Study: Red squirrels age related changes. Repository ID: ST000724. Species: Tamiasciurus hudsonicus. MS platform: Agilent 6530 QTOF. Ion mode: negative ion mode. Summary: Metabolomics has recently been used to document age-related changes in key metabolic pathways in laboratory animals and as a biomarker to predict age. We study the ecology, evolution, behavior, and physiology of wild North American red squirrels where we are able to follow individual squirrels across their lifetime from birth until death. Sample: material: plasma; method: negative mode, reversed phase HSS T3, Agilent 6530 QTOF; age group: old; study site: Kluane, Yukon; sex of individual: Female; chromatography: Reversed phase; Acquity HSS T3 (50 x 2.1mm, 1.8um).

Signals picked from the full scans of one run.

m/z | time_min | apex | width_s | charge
247.984 | 1.22 | 1.0e4 | 6 | -
185.994 | 1.22 | 8.8e3 | 6 | -
290.874 | 1.22 | 8.0e3 | 6 | 1
164.011 | 1.22 | 5.6e3 | 6 | -
308.097 | 1.22 | 5.1e3 | 7 | 1
240.048 | 1.22 | 5.0e3 | 12 | 1
166.010 | 1.22 | 2.0e3 | 6 | -
399.009 | 1.22 | 1.9e3 | 3 | -
288.877 | 1.23 | 7.0e3 | 6 | -
196.023 | 1.23 | 6.0e3 | 5 | -
396.115 | 1.23 | 5.9e3 | 5 | 1
187.991 | 1.23 | 3.1e3 | 4 | -
331.089 | 1.23 | 1.9e3 | 4 | -
418.100 | 1.23 | 1.8e3 | 4 | -
302.050 | 1.23 | 2.8e3 | 5 | -
310.100 | 1.23 | 2.0e3 | 5 | -
266.030 | 1.23 | 1.6e3 | 4 | -
244.048 | 1.24 | 4.3e3 | 3 | -
248.994 | 1.24 | 3.6e3 | 8 | -
195.038 | 1.24 | 1.8e3 | 5 | -
173.009 | 1.25 | 1.0e4 | 8 | 1
288.119 | 1.25 | 7.0e3 | 6 | -
205.035 | 1.26 | 3.6e3 | 10 | -
269.072 | 1.27 | 2.7e3 | 4 | -
193.017 | 1.27 | 1.9e3 | 7 | -
219.015 | 1.27 | 1.8e3 | 5 | -
96.960 | 1.28 | 1.0e4 | 28 | -
171.039 | 1.28 | 6.0e3 | 7 | -
187.010 | 1.28 | 3.2e3 | 7 | -
270.975 | 1.28 | 3.1e3 | 9 | -
342.061 | 1.28 | 2.1e3 | 2 | -
160.061 | 1.29 | 4.5e3 | 6 | -
263.038 | 1.29 | 2.1e3 | 5 | -
155.014 | 1.29 | 1.7e3 | 8 | -
387.023 | 1.29 | 1.7e3 | 16 | -
291.034 | 1.31 | 4.2e3 | 6 | -
395.095 | 1.32 | 3.0e3 | 6 | -
145.014 | 1.33 | 2.3e3 | 14 | -
258.952 | 1.33 | 2.1e3 | 7 | -
248.053 | 1.33 | 6.3e3 | 8 | -
